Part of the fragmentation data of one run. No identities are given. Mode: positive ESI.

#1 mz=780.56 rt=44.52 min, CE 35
280.92 24
297.88 6
306.36 18
326.06 4
432.22 14
500.49 100
502.35 67
504.26 10
507.37 17
517.85 5
518.46 40
520.25 68
597.59 13
621.63 28
630.58 25
639.68 54
669.50 22
697.59 4
738.50 4
762.48 35
763.31 10

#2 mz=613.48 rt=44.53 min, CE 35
213.28 6
259.35 6
285.29 6
333.13 5
335.23 14
337.33 12
369.38 7
429.38 5
448.25 8
475.36 6
489.40 6
501.30 5
503.36 18
517.26 10
521.42 42
529.25 6
539.42 37
543.42 7
557.47 8
571.41 7
577.55 5
595.42 100

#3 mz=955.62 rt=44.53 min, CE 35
613.71 100
614.54 38
643.53 85
793.09 21
794.62 36

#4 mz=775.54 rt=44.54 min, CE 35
281.25 3
351.30 5
405.21 10
411.25 5
479.21 8
484.06 3
577.48 3
595.31 10
599.61 3
611.48 4
613.53 100
616.33 12
645.39 7
655.35 4
679.47 9
697.16 4
701.62 3
703.56 3
721.45 17
729.12 3
739.61 6
757.35 50

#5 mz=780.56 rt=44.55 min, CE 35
317.59 8
488.28 11
492.17 7
500.41 29
502.35 42
504.35 16
514.31 18
518.42 100
520.48 13
569.23 5
585.12 4
597.26 25
639.13 14
651.62 8
653.27 3
722.33 5
744.37 10

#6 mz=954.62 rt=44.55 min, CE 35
340.28 13
497.57 93
521.23 41
595.45 77
613.17 45
659.92 100
679.64 31

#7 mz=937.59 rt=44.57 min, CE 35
293.19 30
416.78 60
456.02 24
552.41 23
612.19 34
624.48 68
637.30 80
685.35 36
720.27 100
816.33 63

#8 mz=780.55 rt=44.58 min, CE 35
372.21 14
396.37 5
478.50 29
500.38 24
502.34 48
516.21 13
520.24 100
621.80 5
646.38 5
652.09 52
712.64 25
738.13 12
744.96 23

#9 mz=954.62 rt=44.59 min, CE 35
432.08 9
595.43 41
613.57 100
673.09 25
922.22 36

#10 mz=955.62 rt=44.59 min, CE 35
470.37 11
522.24 99
577.89 10
596.54 7
616.39 48
661.34 61
677.50 100
793.35 17
858.45 14
860.12 29
875.07 36
891.64 17
911.77 8
927.23 23
937.51 40
938.58 26

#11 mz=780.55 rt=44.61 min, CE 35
232.19 4
318.93 21
429.14 17
482.38 12
500.36 100
502.26 32
504.48 19
518.05 33
518.65 14
520.39 21
555.22 23
577.39 9
597.34 40
638.30 10
651.51 5
652.25 20
697.30 13
702.29 10
763.66 18

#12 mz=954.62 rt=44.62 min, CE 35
872.81 100

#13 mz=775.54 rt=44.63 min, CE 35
341.44 5
405.49 3
419.00 4
461.31 10
529.28 6
545.60 5
557.21 11
591.40 4
613.46 100
616.23 21
623.41 3
634.27 14
655.37 11
679.76 7
697.29 5
701.66 8
703.07 4
703.81 10
717.22 3
721.58 7
739.42 23
757.40 79

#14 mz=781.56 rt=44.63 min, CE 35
287.46 10
442.34 19
469.33 8
478.09 20
500.35 96
501.95 100
502.60 29
503.49 17
518.27 59
520.52 51
521.54 32
597.25 3
698.59 32
737.36 9
741.23 8
745.75 7

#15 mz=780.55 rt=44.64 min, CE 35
496.37 3
500.30 50
502.37 100
504.53 24
518.19 40
520.25 33
577.41 2
597.45 25
617.10 3
618.62 11
621.60 6
639.50 8
652.06 11
697.53 17

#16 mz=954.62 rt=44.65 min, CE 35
319.23 51
330.48 14
677.16 50
681.11 18
742.37 28
859.35 53
881.52 33
934.18 90
937.54 100

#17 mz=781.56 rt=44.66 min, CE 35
310.04 8
317.33 3
369.17 12
464.02 7
481.45 3
500.33 100
501.39 3
502.38 79
503.40 10
518.33 37
519.46 9
520.35 13
557.61 4
568.76 3
579.48 3
597.77 16
598.44 3
617.86 12
740.05 12
756.88 12
763.45 4
778.98 3

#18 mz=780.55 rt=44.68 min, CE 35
283.48 5
406.28 9
428.41 15
478.55 13
500.36 66
502.38 100
504.54 4
518.22 42
520.40 44
553.24 8
554.06 21
563.38 10
583.50 9
597.38 9
618.50 12
697.47 10
733.83 13
760.93 8
762.67 4

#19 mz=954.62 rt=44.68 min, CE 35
387.21 27
613.68 100
698.37 15
797.70 29
882.43 16
883.45 43

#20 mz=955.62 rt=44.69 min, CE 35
559.21 100
591.01 48
611.46 35
613.69 12
677.78 49
937.60 17

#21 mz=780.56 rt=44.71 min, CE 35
251.29 11
281.20 9
325.45 8
355.20 3
402.43 6
463.24 6
478.08 4
500.52 6
502.40 100
518.20 46
520.38 22
541.25 11
652.01 17
697.58 16

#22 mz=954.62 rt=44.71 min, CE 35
327.27 29
589.45 8
611.67 97
660.50 39
701.56 100
793.58 42
936.59 37

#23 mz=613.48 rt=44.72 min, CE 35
241.26 9
317.44 5
333.27 5
335.39 9
337.33 8
355.39 6
383.26 6
397.35 5
448.13 8
475.36 7
489.39 13
503.47 18
511.38 5
517.36 7
521.53 40
529.43 7
531.47 5
539.43 24
543.33 6
557.51 7
577.54 6
595.46 100

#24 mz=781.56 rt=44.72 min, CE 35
359.02 6
416.30 4
441.01 5
443.38 5
447.30 7
500.34 79
501.39 40
502.30 100
503.26 42
509.50 4
518.29 41
520.26 66
572.31 8
582.89 4
594.81 12
597.88 7
681.58 7
692.83 8
697.52 5
722.11 6
762.46 7
763.52 14

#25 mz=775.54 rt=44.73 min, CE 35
329.30 4
335.31 5
367.45 6
401.42 4
405.28 8
461.31 7
479.45 5
485.21 4
497.54 7
503.43 4
521.59 4
609.49 4
611.44 16
613.38 100
616.20 11
634.45 10
697.37 4
701.84 7
721.37 18
729.45 4
739.27 24
757.35 53

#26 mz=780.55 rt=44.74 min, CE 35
251.54 5
323.05 11
441.11 6
443.55 16
500.37 64
501.56 10
502.45 100
504.42 16
518.66 12
520.71 29
523.76 12
549.60 24
585.36 5
659.87 31
697.39 9
744.88 6

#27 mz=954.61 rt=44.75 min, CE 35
613.30 64
616.37 100

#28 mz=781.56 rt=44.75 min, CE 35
348.19 8
375.74 26
450.93 14
469.52 9
478.54 6
479.41 9
500.23 91
501.28 16
502.43 100
503.36 32
504.31 8
507.53 5
518.41 58
519.23 46
520.50 73
527.22 28
609.40 4
640.28 11
682.06 38
697.24 10
721.40 4
763.64 15

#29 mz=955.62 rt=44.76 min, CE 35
596.10 52
603.65 85
677.42 100
862.98 25
904.03 29

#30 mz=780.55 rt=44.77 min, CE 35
282.37 7
389.10 7
445.12 7
445.95 7
478.45 8
491.44 34
498.36 7
500.31 100
502.37 99
504.51 61
505.63 8
518.25 36
520.26 78
524.35 21
597.49 28
600.55 9
651.59 73
652.52 31

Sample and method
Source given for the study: Spinacia oleracea
MS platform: LTQ-FT (Thermo Fisher Scientific)
This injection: organism: Spinacia oleracea; tissue: leaf; cultivar: Nihon
Dataset: Comparison of leaf metabolites among spinach varieties
